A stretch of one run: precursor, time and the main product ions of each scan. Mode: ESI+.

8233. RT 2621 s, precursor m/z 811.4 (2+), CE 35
665.8;14, 666.5;11, 679.7;30, 680.5;41, 722.6;18, 727.6;6, 736.6;100, 737.4;13, 787.8;7, 788.5;13, 793.2;8, 994.4;5, 1065.4;7, 1066.4;5, 1164.5;20, 1165.5;16, 1221.5;9, 1222.5;9

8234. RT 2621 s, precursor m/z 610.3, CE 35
174.1;4, 192.1;3, 195.1;19, 224.2;3, 236.2;10, 365.2;13, 366.2;5, 368.2;12, 397.2;100, 398.2;23, 436.1;12, 437.1;3, 448.2;100, 449.2;24, 577.2;23, 578.2;8, 591.3;3, 592.3;3

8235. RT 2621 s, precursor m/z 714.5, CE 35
573.4;100

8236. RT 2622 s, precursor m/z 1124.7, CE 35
863.5;3, 864.4;4, 994.6;4, 995.6;10, 1037.5;2, 1038.6;7, 1062.7;3, 1065.7;51, 1066.5;100, 1067.5;6, 1096.6;4, 1105.6;10, 1106.6;30

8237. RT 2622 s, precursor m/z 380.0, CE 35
310.1;10, 311.2;45, 312.0;100

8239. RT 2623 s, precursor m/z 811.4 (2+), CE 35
666.0;29, 666.9;7, 680.0;83, 680.9;17, 722.3;8, 723.0;15, 727.6;6, 736.2;50, 737.0;100, 788.1;18, 793.1;7, 1065.4;9, 1066.4;9, 1164.4;23, 1165.4;22, 1166.4;6, 1221.5;14, 1222.5;11

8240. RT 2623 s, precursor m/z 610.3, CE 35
174.2;3, 195.1;17, 224.2;3, 236.1;9, 336.2;2, 365.2;13, 366.2;6, 368.2;11, 369.1;3, 397.2;100, 398.2;23, 434.2;3, 436.2;11, 448.2;99, 449.3;22, 577.2;22, 578.2;7, 592.2;3

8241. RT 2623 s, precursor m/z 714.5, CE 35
573.4;100

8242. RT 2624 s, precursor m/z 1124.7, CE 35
863.4;3, 864.5;3, 994.7;6, 995.6;7, 1037.6;4, 1038.6;6, 1065.6;48, 1066.5;100, 1067.5;5, 1096.5;3, 1105.6;10, 1106.6;28

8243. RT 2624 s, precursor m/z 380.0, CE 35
310.0;8, 311.2;37, 312.0;100

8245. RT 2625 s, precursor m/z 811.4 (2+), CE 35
665.7;8, 666.5;16, 680.1;66, 680.9;16, 722.6;13, 727.9;8, 736.6;100, 737.5;21, 787.7;8, 788.5;15, 793.1;9, 994.3;7, 1065.4;8, 1066.5;7, 1164.5;21, 1165.5;16, 1221.4;9, 1222.5;10

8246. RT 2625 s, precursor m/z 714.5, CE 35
573.4;100, 696.3;2

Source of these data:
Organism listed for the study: Spinacia oleracea
Acquired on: LTQ-FT (Thermo Fisher Scientific)
Sample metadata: cultivar: Kurohaminstarland; organism: Spinacia oleracea; treatment: UV cut film; tissue: leaf
